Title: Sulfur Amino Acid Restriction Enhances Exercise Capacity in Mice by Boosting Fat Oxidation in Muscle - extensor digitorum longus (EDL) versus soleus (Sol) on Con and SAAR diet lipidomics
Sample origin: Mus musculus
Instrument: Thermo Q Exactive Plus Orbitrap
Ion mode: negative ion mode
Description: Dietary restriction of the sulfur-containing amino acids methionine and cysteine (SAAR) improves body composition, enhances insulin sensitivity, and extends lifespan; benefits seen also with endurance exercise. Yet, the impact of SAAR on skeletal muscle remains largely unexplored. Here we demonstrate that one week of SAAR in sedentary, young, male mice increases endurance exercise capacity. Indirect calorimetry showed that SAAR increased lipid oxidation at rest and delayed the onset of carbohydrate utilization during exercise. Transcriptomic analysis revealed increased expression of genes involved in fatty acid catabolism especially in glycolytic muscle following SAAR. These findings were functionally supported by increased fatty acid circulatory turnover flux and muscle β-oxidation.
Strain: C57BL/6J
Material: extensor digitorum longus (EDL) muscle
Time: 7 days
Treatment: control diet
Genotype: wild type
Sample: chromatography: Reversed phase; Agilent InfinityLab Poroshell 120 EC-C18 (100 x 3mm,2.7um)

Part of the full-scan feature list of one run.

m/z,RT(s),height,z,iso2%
582.511,880,1.3e5,-,-
243.124,880,1.2e5,-,-
259.119,880,1.2e5,-,-
771.846,881,3.5e5,1,-
721.672,881,3.3e5,1,-
862.595,881,3.1e5,-,-
561.326,881,3.1e5,1,-
773.230,881,2.9e5,1,-
650.497,881,1.5e5,-,-
550.390,883,4.3e5,1,-
561.452,883,3.5e5,1,-
770.569,883,3.1e5,1,-
779.544,883,2.8e5,-,-
649.614,883,1.9e5,-,-
997.866,883,1.1e5,-,-
449.436,884,3.4e5,-,-
686.514,884,2.0e5,1,-
450.440,884,1.7e5,-,-
486.055,884,1.6e5,-,-
804.293,884,1.5e5,-,-
735.686,884,1.4e5,-,-
509.494,884,1.2e5,-,-
823.565,884,1.1e5,-,-
778.595,886,7.8e5,1,17
854.593,886,3.0e5,1,-
794.570,886,2.9e5,-,-
747.877,886,2.5e5,-,-
453.395,886,2.4e5,-,-
843.823,886,2.4e5,-,-
847.579,886,2.2e5,-,-
793.627,886,1.9e5,1,-
788.623,886,1.8e5,-,-
836.418,886,1.4e5,-,-
747.686,886,1.3e5,-,-
904.285,886,1.3e5,-,-
773.193,886,1.3e5,-,-
623.571,886,1.2e5,-,-
249.150,886,1.2e5,-,-
926.609,887,8.7e5,1,-
535.356,887,6.1e5,1,40
830.532,887,5.9e5,1,-
820.563,887,5.5e5,-,-
381.229,887,3.3e5,-,-
671.573,887,2.2e5,-,-
441.250,887,1.9e5,-,-
789.636,887,1.5e5,-,-
640.553,887,1.5e5,-,-
831.646,887,1.3e5,-,-
867.660,887,1.3e5,-,-
705.641,887,1.2e5,-,-
723.591,887,1.1e5,-,-
950.609,888,8.6e5,1,21
918.622,888,8.6e5,1,-
621.474,888,5.1e5,1,-
369.301,888,4.7e5,1,-
819.568,888,3.1e5,-,-
728.356,888,2.8e5,-,-
689.646,888,1.7e5,1,-
495.442,888,1.4e5,-,-
872.582,888,1.3e5,-,-
813.597,890,7.7e5,1,-
720.355,890,6.3e5,1,-
797.603,890,3.4e5,1,-
707.656,890,1.7e5,-,-
721.645,890,1.5e5,-,-
799.690,891,2.9e5,1,-
858.565,891,2.5e5,-,-
551.341,891,2.3e5,-,-
773.670,891,1.7e5,-,-
712.530,891,1.7e5,-,-
679.627,891,1.6e5,-,-
647.489,891,1.5e5,-,-
777.628,891,1.4e5,-,-
805.555,891,1.3e5,-,-
587.526,891,1.2e5,-,-
665.966,891,1.2e5,-,-
503.389,891,1.0e5,-,-
804.612,893,9.9e5,1,17
791.224,893,7.6e5,1,-
890.639,893,3.4e5,1,-
791.838,893,2.7e5,-,-
696.635,893,2.2e5,-,-
705.677,893,1.4e5,-,-
975.715,894,5.4e5,1,-
723.506,894,4.1e5,-,-
503.265,894,3.5e5,1,-
845.460,894,3.5e5,1,-
220.147,894,3.5e5,-,-
966.420,894,2.6e5,1,-
608.526,894,2.5e5,-,-
449.254,894,2.4e5,1,-
619.602,894,2.3e5,1,-
962.419,894,1.5e5,-,-
888.514,894,1.3e5,-,-
622.050,894,1.1e5,-,-
964.422,894,1.1e5,-,-
890.465,895,7.6e5,1,27
676.513,895,5.8e5,1,-
787.657,895,4.8e5,-,-
968.419,895,4.0e5,1,33
798.545,895,2.9e5,1,-
700.355,895,2.0e5,-,-
525.416,895,2.0e5,-,-
874.697,895,1.7e5,-,-
742.667,895,1.7e5,-,-
328.236,895,1.5e5,-,-
890.593,895,1.4e5,-,-
662.912,895,1.3e5,-,-
775.616,897,5.0e5,1,-
699.600,897,3.9e5,-,-
892.652,897,2.8e5,-,-
597.473,897,2.2e5,-,-
353.200,897,1.8e5,-,-
531.441,897,1.5e5,-,-
666.533,897,1.1e5,-,-
673.335,897,1.1e5,-,-
931.538,897,1.1e5,-,-
598.542,898,4.3e5,1,-
463.452,898,2.9e5,-,-
601.497,898,2.8e5,-,-
309.173,898,2.4e5,-,-
829.536,898,2.3e5,1,-
760.299,898,2.1e5,-,-
965.422,898,2.0e5,-,-
765.530,898,1.6e5,-,-
819.745,898,1.1e5,-,-
674.513,899,5.4e5,1,-
561.452,899,5.1e5,-,-
555.536,899,3.6e5,1,-
767.217,899,2.6e5,-,-
728.355,899,2.5e5,-,-
765.874,899,2.4e5,-,-
789.574,899,2.3e5,-,-
758.615,899,1.9e5,-,-
515.390,899,1.9e5,-,-
732.332,899,1.8e5,-,-
298.156,899,1.3e5,-,-
768.231,899,1.2e5,-,-
807.706,899,1.1e5,-,-
744.284,899,1.0e5,-,-
743.190,899,1.0e5,-,-
762.634,901,9.4e5,-,-
618.524,901,7.1e5,1,-
746.641,901,4.1e5,-,-
713.291,901,3.0e5,-,-
683.595,901,2.5e5,1,-
758.970,901,1.8e5,-,-
223.028,901,1.8e5,-,-
930.538,901,1.5e5,-,-
760.311,901,1.4e5,-,-
865.671,901,1.1e5,-,-
833.611,902,7.8e5,1,-
772.666,902,5.4e5,-,-
736.532,902,4.6e5,1,-
582.548,902,4.3e5,1,-
866.567,902,3.5e5,1,-
603.573,902,2.9e5,1,-
831.557,902,2.2e5,-,-
686.271,902,2.1e5,-,-
737.667,902,1.9e5,-,-
460.330,902,1.7e5,-,-
951.714,902,1.5e5,-,-
752.696,902,1.3e5,-,-
474.286,902,1.2e5,-,-
866.466,902,1.1e5,-,-
777.697,902,1.0e5,-,-
696.539,902,1.0e5,-,-
741.616,904,8.5e5,-,-
848.542,904,7.4e5,1,-
770.615,904,5.1e5,1,17
725.669,904,3.9e5,1,-
730.539,904,3.3e5,1,-
824.541,904,2.2e5,1,-
581.527,904,2.1e5,-,-
697.589,904,1.5e5,-,-
954.545,904,1.4e5,-,-
721.504,904,1.4e5,-,-
805.727,904,1.3e5,-,-
279.163,904,1.3e5,-,-
640.553,904,1.2e5,-,-
505.405,904,1.2e5,-,-
541.520,904,1.1e5,-,-
267.233,904,1.1e5,-,-
753.579,904,9.9e4,-,-
523.509,904,9.9e4,-,-
550.521,905,8.7e5,1,-
571.497,905,8.6e5,1,31
671.490,905,7.2e5,1,-
695.505,905,5.6e5,1,-
620.524,905,3.9e5,1,-
535.522,905,3.6e5,-,-
751.577,905,2.7e5,-,-
710.504,905,2.5e5,1,-
902.611,905,2.3e5,1,-
574.498,905,2.0e5,-,-
848.497,905,1.9e5,1,-
952.628,905,1.8e5,1,-
818.308,905,1.8e5,-,-
827.619,905,1.7e5,-,-
764.525,905,1.2e5,-,-
898.558,905,1.2e5,-,-
808.278,906,5.5e5,1,34
835.299,906,4.6e5,-,-
664.514,906,1.6e5,-,-
623.490,908,7.4e5,1,-
858.624,908,6.9e5,1,-
703.661,908,5.5e5,1,20
818.594,908,4.1e5,1,-
761.702,908,1.9e5,-,-
631.604,908,1.7e5,-,-
698.603,908,1.3e5,-,-
789.529,908,1.2e5,-,-
782.532,909,9.2e5,1,-
882.622,909,5.6e5,1,19
493.266,909,3.8e5,1,-
828.614,909,2.6e5,1,-
786.544,909,2.2e5,1,-
509.457,909,2.0e5,-,-
815.592,909,1.7e5,-,-
752.580,909,1.5e5,-,-
467.410,909,1.3e5,-,-
761.931,909,1.2e5,-,-
241.108,909,1.0e5,-,-
599.318,911,9.1e5,1,47
878.626,911,7.5e5,1,-
626.338,911,5.4e5,1,-
493.250,911,4.5e5,-,-
762.508,911,3.7e5,-,-
852.612,911,2.5e5,1,-
645.346,911,2.4e5,1,-
976.625,911,2.2e5,1,-
242.176,911,1.4e5,-,-
649.649,911,1.3e5,-,-
255.197,911,1.2e5,-,-
476.338,911,1.0e5,-,-
562.917,912,2.4e5,-,-
773.589,912,1.7e5,-,-
247.170,912,1.4e5,-,-
617.457,912,1.3e5,-,-
693.553,912,1.3e5,-,-
841.580,912,1.1e5,-,-
849.597,913,6.4e5,1,-
819.659,913,6.1e5,1,-
920.638,913,6.0e5,1,18
832.607,913,4.0e5,-,-
622.478,913,3.9e5,-,-
683.195,913,3.2e5,1,66
850.557,913,2.3e5,-,-
780.514,913,1.8e5,-,-
857.592,913,1.5e5,-,-
904.582,913,1.4e5,-,-
291.160,913,1.4e5,-,-
627.132,913,1.4e5,-,-
696.613,913,1.3e5,-,-
659.550,913,1.2e5,-,-
382.377,913,1.2e5,-,-
840.621,915,6.2e5,-,-
842.569,915,3.5e5,-,-
854.626,915,2.1e5,-,-
787.621,915,1.2e5,-,-
245.103,915,1.1e5,-,-
763.275,915,1.1e5,-,-
677.610,915,1.0e5,-,-
734.569,915,1.0e5,-,-
677.646,916,2.8e5,1,-
951.677,916,2.6e5,1,-
772.585,916,2.6e5,-,-
789.538,916,2.2e5,-,-
605.588,916,2.2e5,1,-
518.408,916,1.6e5,-,-
825.629,916,1.2e5,-,-
437.436,918,5.4e5,-,-
695.631,918,3.8e5,-,-
886.557,918,3.6e5,1,-
673.505,918,3.0e5,-,-
856.653,918,2.1e5,1,-
725.641,918,1.9e5,-,-
757.647,918,1.8e5,-,-
723.543,918,1.7e5,-,-
777.626,918,1.1e5,-,-
231.087,918,1.1e5,-,-
636.558,919,5.4e5,1,-
790.596,919,4.6e5,1,-
790.632,919,2.7e5,-,-
966.762,919,1.8e5,-,-
758.944,919,1.6e5,-,-
507.478,919,1.5e5,-,-
859.520,919,1.4e5,-,-
983.876,919,1.3e5,-,-
693.512,919,1.1e5,-,-
299.259,919,1.0e5,-,-
813.708,919,9.9e4,-,-
745.609,920,7.2e5,-,-
773.857,920,6.8e5,-,-
837.541,920,6.7e5,1,-
756.556,920,5.5e5,1,-
817.613,920,4.6e5,1,-
733.708,920,3.0e5,1,-
758.959,920,2.2e5,-,-
808.606,920,2.1e5,1,-
914.541,920,1.8e5,-,-
605.458,920,1.7e5,-,-
639.533,920,1.7e5,-,-
835.628,920,1.5e5,-,-
874.472,920,1.5e5,-,-
772.629,920,1.3e5,1,-
717.677,920,1.2e5,-,-
279.163,920,1.2e5,-,-
855.551,920,1.2e5,-,-
634.542,922,8.7e5,1,-
831.660,922,7.2e5,-,-
832.658,922,6.7e5,1,-
775.232,922,6.3e5,1,-
757.611,922,4.4e5,-,-
637.517,922,2.6e5,-,-
788.661,922,2.6e5,-,-
980.702,922,2.5e5,1,-
760.294,922,2.1e5,-,-
791.713,922,2.0e5,-,-
742.667,922,1.9e5,-,-
751.694,922,1.9e5,-,-
833.506,922,1.7e5,-,-
953.685,922,1.7e5,-,-
995.786,922,1.7e5,-,-
880.641,922,1.5e5,-,-
699.478,922,1.3e5,-,-
629.573,922,1.2e5,-,-
207.139,922,1.1e5,-,-
298.156,922,1.1e5,-,-
949.763,922,1.1e5,-,-
423.222,922,1.0e5,-,-
789.633,922,1.0e5,-,-
861.592,923,8.1e5,-,-
977.730,923,7.8e5,1,-
679.637,923,7.7e5,1,18
749.559,923,7.7e5,-,-
889.702,923,4.6e5,1,-
882.668,923,4.2e5,1,-
729.616,923,3.8e5,1,-
885.643,923,2.5e5,-,-
393.374,923,2.2e5,-,-
955.843,923,2.1e5,1,-
438.440,923,1.8e5,-,-
608.453,923,1.6e5,-,-
581.435,923,1.5e5,-,-
688.529,923,1.1e5,-,-
984.880,923,1.1e5,-,-
771.521,924,6.8e5,-,-
965.759,924,3.1e5,-,-
815.561,924,2.6e5,-,-
580.396,924,1.5e5,-,-
830.571,924,1.2e5,-,-
677.434,926,5.2e5,1,-
832.503,926,3.6e5,-,-
647.635,926,3.4e5,1,-
938.551,926,2.7e5,1,-
667.599,926,1.6e5,-,-
832.548,927,7.1e5,1,-
826.557,927,5.2e5,1,-
609.557,927,2.0e5,-,-
848.592,927,1.7e5,-,-
932.901,927,1.2e5,-,-
920.638,929,7.8e5,1,-
650.554,929,7.6e5,1,43
876.712,929,7.0e5,1,26
986.770,929,5.9e5,1,-
668.548,929,4.9e5,1,-
862.697,929,4.1e5,1,-
722.527,929,3.5e5,-,-
692.601,929,2.2e5,-,-
643.497,929,2.2e5,-,-
763.719,929,2.2e5,1,-
660.523,929,2.0e5,-,-
954.642,929,1.8e5,1,-
694.601,929,1.6e5,-,-
731.693,929,1.3e5,-,-
590.534,929,1.3e5,-,-
654.569,930,9.3e5,1,-
529.426,930,7.3e5,1,-
599.489,930,7.3e5,-,-
706.561,930,6.5e5,1,-
904.743,930,4.3e5,1,25
627.032,930,3.7e5,-,-
858.721,930,3.5e5,1,-
682.600,930,2.8e5,1,-
668.581,930,2.6e5,-,-
308.296,930,2.4e5,-,-
846.793,930,2.1e5,-,-
649.555,930,1.9e5,-,-
692.478,930,1.8e5,-,-
607.543,930,1.6e5,-,-
647.574,930,1.2e5,-,-
707.595,930,1.0e5,-,-
625.040,931,6.2e5,-,-
686.571,931,4.5e5,1,-
640.552,931,3.9e5,1,-
804.614,931,3.9e5,1,-
682.563,931,3.7e5,1,-
600.044,931,3.5e5,-,-
696.486,931,3.5e5,1,-
